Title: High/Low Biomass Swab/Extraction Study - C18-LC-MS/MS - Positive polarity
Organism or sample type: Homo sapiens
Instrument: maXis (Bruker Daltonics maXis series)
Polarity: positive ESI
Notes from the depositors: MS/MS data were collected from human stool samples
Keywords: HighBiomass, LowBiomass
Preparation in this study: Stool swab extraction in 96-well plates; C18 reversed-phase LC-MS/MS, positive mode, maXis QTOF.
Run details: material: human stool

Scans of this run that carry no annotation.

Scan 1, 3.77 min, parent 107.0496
95.049;0.25
107.049;1.00

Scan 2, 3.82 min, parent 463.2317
107.049;0.64
131.053;0.64
173.057;0.60
181.049;0.49
203.005;0.50
307.166;0.54
446.282;0.74
461.209;0.84
461.249;0.97
463.236;1.00

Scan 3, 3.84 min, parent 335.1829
138.061;0.08
166.988;0.08
217.115;0.09
249.124;0.08
277.144;0.08
312.087;0.08
313.073;0.08
319.191;0.11
333.167;0.10
335.184;1.00

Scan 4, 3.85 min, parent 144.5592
74.976;0.47
97.027;0.47
104.008;1.00
107.052;0.53
115.039;0.47
115.077;0.53
121.965;0.39
131.963;0.48
132.070;0.56
133.050;0.57

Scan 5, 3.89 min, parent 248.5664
91.053;0.12
209.101;0.08
224.077;0.08
228.054;0.12
229.126;0.08
231.096;0.08
237.058;1.00
238.015;0.08
238.057;0.22
246.061;0.23

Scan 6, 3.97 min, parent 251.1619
95.082;0.07
155.067;0.06
183.095;0.07
215.148;0.06
217.069;0.07
222.079;0.07
231.056;0.06
238.074;0.12
242.086;0.06
251.163;1.00

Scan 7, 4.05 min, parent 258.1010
89.060;0.37
105.033;0.70
112.090;0.38
163.071;0.79
164.079;0.69
179.006;0.88
193.085;0.37
197.011;0.43
240.135;0.59
258.098;1.00

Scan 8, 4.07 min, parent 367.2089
107.087;0.12
155.109;0.11
197.083;0.13
267.160;0.11
277.216;0.15
347.230;0.11
349.197;0.12
365.135;0.27
365.191;0.11
367.210;1.00

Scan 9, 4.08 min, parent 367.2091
109.065;0.10
183.104;0.10
227.128;0.13
351.202;0.11
362.026;0.10
365.142;0.13
365.196;0.15
365.223;0.22
365.251;0.13
367.208;1.00

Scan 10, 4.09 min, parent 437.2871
161.095;0.18
172.140;0.12
217.137;0.15
222.114;0.11
267.156;0.11
419.241;0.22
419.272;0.16
435.231;0.49
435.273;0.56
437.288;1.00

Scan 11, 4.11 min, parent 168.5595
104.892;0.11
105.034;1.00
106.038;0.18
107.042;0.10
115.008;0.25
133.019;0.11
151.074;0.10
157.051;0.17
158.034;0.10
166.056;0.13

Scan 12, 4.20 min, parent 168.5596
105.033;1.00
106.040;0.11
112.988;0.16
130.980;0.12
148.047;0.16
155.895;0.12
157.052;0.64
160.993;0.22
165.989;0.16
166.058;0.41

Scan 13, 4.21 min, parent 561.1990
160.991;0.14
179.000;0.21
261.109;0.15
295.086;0.24
313.097;0.19
320.152;0.16
323.078;1.00
324.082;0.21
341.090;0.50
515.196;0.33

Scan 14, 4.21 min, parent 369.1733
125.094;0.06
163.076;0.06
204.055;0.06
221.063;0.06
250.112;1.00
251.114;0.24
258.099;0.09
262.094;0.07
279.109;0.10
280.104;0.06

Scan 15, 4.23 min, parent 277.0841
105.037;0.58
144.085;0.58
199.101;0.66
201.126;0.59
201.168;0.73
225.108;0.57
258.097;0.74
260.232;0.62
261.118;0.58
277.084;1.00

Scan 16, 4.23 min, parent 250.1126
105.035;0.39
123.113;0.31
125.095;0.24
128.070;0.24
189.095;0.28
201.075;0.28
227.063;0.28
229.075;0.25
229.094;0.37
250.114;1.00

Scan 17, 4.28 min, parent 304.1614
83.087;0.66
97.065;0.65
105.036;0.67
160.992;0.62
197.015;0.96
247.087;0.93
249.187;0.64
286.149;1.00
287.122;0.59
295.086;0.65

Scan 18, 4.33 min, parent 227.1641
109.100;1.00
123.077;0.92
151.111;0.83
167.147;0.68
180.134;0.75
196.024;0.68
208.131;0.65
211.171;0.67
214.119;0.72
227.163;0.77

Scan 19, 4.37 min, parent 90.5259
79.020;0.39
81.519;0.65
88.023;1.00
88.526;0.56

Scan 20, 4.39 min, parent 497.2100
175.109;0.05
259.094;0.54
259.128;0.06
260.095;0.10
261.111;1.00
262.114;0.17
377.154;0.06
437.173;0.10
477.275;0.05
495.277;0.06

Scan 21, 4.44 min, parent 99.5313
85.507;1.00
85.654;0.41
90.501;0.95
97.117;0.30

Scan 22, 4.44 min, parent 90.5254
78.979;0.58
79.017;1.00
80.018;0.46
88.022;0.74

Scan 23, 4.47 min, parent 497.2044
235.129;0.10
259.094;0.29
261.109;1.00
262.111;0.13
377.156;0.10
437.177;0.14
461.323;0.09
495.185;0.09
495.335;0.14
497.199;0.36

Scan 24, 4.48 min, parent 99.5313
98.981;0.44
99.013;0.74
99.057;0.79
99.082;1.00
100.025;0.38

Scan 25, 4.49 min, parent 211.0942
93.068;0.29
95.049;0.22
105.034;0.33
149.060;1.00
150.062;0.32
154.061;0.17
157.106;0.18
175.112;0.18
193.082;0.30
193.122;0.22

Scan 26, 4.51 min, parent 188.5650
106.034;0.12
107.049;0.69
108.050;0.14
123.009;0.15
130.086;0.14
164.039;0.10
168.046;0.09
176.078;0.10
177.056;0.17
186.062;1.00

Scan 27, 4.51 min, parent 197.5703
81.069;0.53
93.072;0.59
107.049;0.73
148.081;0.65
151.110;0.95
163.149;0.63
176.108;0.66
181.157;0.56
186.059;1.00
186.099;0.55

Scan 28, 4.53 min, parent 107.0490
77.888;0.17
82.940;0.09
107.049;1.00

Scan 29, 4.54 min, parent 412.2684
109.100;0.39
131.083;0.26
165.090;0.24
167.106;0.26
171.100;0.24
240.113;0.30
240.159;0.25
333.176;0.23
395.258;0.24
412.271;1.00

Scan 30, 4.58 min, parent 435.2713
121.098;0.20
233.078;0.20
245.143;0.30
261.117;0.19
321.207;0.22
378.147;0.19
415.232;0.46
419.278;0.20
433.256;0.77
435.273;1.00

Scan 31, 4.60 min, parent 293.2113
123.042;0.63
149.101;0.80
183.101;1.00
194.061;0.71
204.186;0.62
208.111;0.59
211.133;0.79
236.149;0.63
265.136;0.63
291.179;0.55

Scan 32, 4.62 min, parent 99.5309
79.015;0.82
89.026;0.83
97.027;1.00

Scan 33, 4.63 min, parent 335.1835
121.057;0.36
199.045;0.23
199.104;0.24
216.061;0.25
239.073;0.23
289.091;0.24
319.220;0.38
326.202;0.24
333.167;0.41
335.184;1.00

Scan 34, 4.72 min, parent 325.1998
100.084;0.49
147.074;0.65
151.110;0.62
205.071;0.59
209.118;0.85
289.177;0.69
291.194;0.88
297.148;0.52
307.191;0.60
325.196;1.00

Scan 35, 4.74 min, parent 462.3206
174.131;0.09
216.135;0.06
221.140;0.06
261.111;0.11
272.201;0.12
273.205;0.09
290.211;1.00
291.214;0.18
334.138;0.06
462.321;0.47

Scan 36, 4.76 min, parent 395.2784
127.113;0.74
143.108;0.58
151.115;0.58
165.128;0.56
183.137;1.00
209.116;0.99
295.226;0.62
377.271;0.64
393.221;0.72
395.274;0.86

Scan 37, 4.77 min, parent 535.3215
125.096;0.17
161.059;0.15
184.070;0.17
309.175;0.14
343.156;0.22
419.240;0.28
480.321;0.19
518.316;0.17
533.307;0.79
535.321;1.00

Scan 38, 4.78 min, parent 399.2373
129.055;0.21
143.109;0.25
209.117;0.20
211.133;0.45
227.128;0.50
365.224;0.21
379.243;0.21
379.270;0.29
381.224;0.24
399.237;1.00

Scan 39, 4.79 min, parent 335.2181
123.116;0.11
155.106;0.11
169.093;0.10
187.112;0.11
267.108;0.10
276.095;0.11
286.122;0.10
289.116;0.10
317.225;0.12
335.221;1.00

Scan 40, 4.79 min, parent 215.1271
93.071;0.92
95.088;0.86
105.035;0.79
105.055;1.00
169.158;0.86
173.177;0.71
176.067;0.85
185.079;0.77
194.105;0.85
213.012;0.74

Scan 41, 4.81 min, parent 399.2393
193.123;0.39
227.128;0.69
279.175;0.39
323.151;0.60
361.172;0.39
361.241;0.40
379.252;0.77
380.246;1.00
381.195;0.42
381.210;0.45

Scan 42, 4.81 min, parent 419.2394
125.099;0.12
227.128;0.35
245.141;0.14
399.236;0.13
400.236;0.13
401.249;0.19
417.214;0.24
417.256;0.22
417.334;0.11
419.239;1.00

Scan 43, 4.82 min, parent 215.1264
131.051;0.76
148.064;0.71
156.078;0.73
158.089;0.77
179.002;0.81
179.114;0.76
180.944;0.77
194.078;1.00
202.123;0.85
204.123;0.80

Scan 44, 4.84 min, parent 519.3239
125.095;0.12
135.083;0.13
135.122;0.11
139.114;0.14
261.112;0.11
291.110;0.14
335.182;0.11
345.156;0.12
517.311;0.28
519.331;1.00

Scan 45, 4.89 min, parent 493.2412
123.079;0.22
145.099;0.21
155.114;0.18
167.069;0.24
189.127;0.18
253.142;0.19
254.100;0.20
383.169;0.20
491.294;0.62
493.242;1.00

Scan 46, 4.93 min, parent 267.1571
99.005;0.19
135.087;0.18
193.124;0.19
205.238;0.21
223.129;0.25
249.145;0.25
251.203;0.28
257.121;0.18
259.146;0.24
267.159;1.00

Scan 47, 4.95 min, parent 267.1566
123.117;0.18
126.087;0.23
135.080;0.23
163.074;0.23
163.156;0.17
186.110;0.20
227.081;0.19
233.089;0.18
249.188;0.22
267.157;1.00

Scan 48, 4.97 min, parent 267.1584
87.047;0.28
98.988;0.19
140.056;0.18
166.131;0.21
177.126;0.18
184.080;0.25
198.109;0.25
203.136;0.18
259.168;0.17
267.156;1.00

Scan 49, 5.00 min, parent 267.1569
105.072;0.18
125.031;0.17
150.106;0.16
181.163;0.17
205.156;0.17
248.115;0.30
251.165;0.19
251.201;0.28
255.103;0.19
267.156;1.00

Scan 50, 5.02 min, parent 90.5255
75.836;0.09
79.016;0.41
88.024;1.00
88.522;0.46

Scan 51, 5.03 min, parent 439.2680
107.087;0.45
127.077;0.32
158.878;0.30
218.200;0.31
276.694;0.30
351.243;0.38
354.208;0.29
401.269;0.32
437.257;0.39
439.272;1.00

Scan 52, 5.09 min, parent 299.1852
129.037;0.70
137.096;1.00
151.118;0.79
163.073;0.77
171.104;0.76
202.145;0.70
227.210;0.71
251.197;0.80
279.232;0.78
280.236;0.77

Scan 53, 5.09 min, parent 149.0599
95.088;0.14
105.032;0.32
105.047;0.09
116.964;0.17
121.024;0.15
130.006;0.14
140.002;0.12
149.058;1.00

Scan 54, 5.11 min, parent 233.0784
114.056;0.21
138.092;0.21
162.079;0.23
172.097;0.29
173.101;0.21
187.085;0.25
201.104;0.20
215.127;0.23
217.179;0.20
233.079;1.00

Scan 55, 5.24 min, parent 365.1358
123.046;0.12
182.077;0.12
191.104;0.14
207.088;0.14
209.050;0.16
223.102;0.12
249.181;0.14
267.125;0.12
363.217;0.12
365.135;1.00

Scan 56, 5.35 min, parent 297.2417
110.072;0.35
121.100;0.39
127.112;0.71
137.095;0.43
163.075;0.41
163.150;0.50
164.085;0.36
261.222;0.60
278.221;0.48
279.232;1.00

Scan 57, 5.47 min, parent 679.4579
245.147;0.08
335.216;0.12
337.105;0.14
365.134;0.29
365.192;0.09
366.136;0.17
367.213;0.08
677.392;0.12
677.437;0.12
679.460;1.00

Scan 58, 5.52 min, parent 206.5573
105.034;1.00
106.038;0.14
149.063;0.15
149.977;0.18
160.991;0.44
178.999;0.30
182.235;0.14
195.046;0.43
197.009;0.26
204.056;0.27

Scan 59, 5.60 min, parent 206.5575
105.034;1.00
106.038;0.10
160.991;0.41
179.002;0.49
195.048;0.52
196.125;0.10
197.012;0.21
197.050;0.08
198.016;0.09
204.055;0.14

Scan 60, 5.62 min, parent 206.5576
77.037;0.08
105.034;1.00
150.980;0.16
160.995;0.18
179.001;0.17
179.023;0.07
195.050;0.53
196.053;0.10
197.012;0.20
204.054;0.35
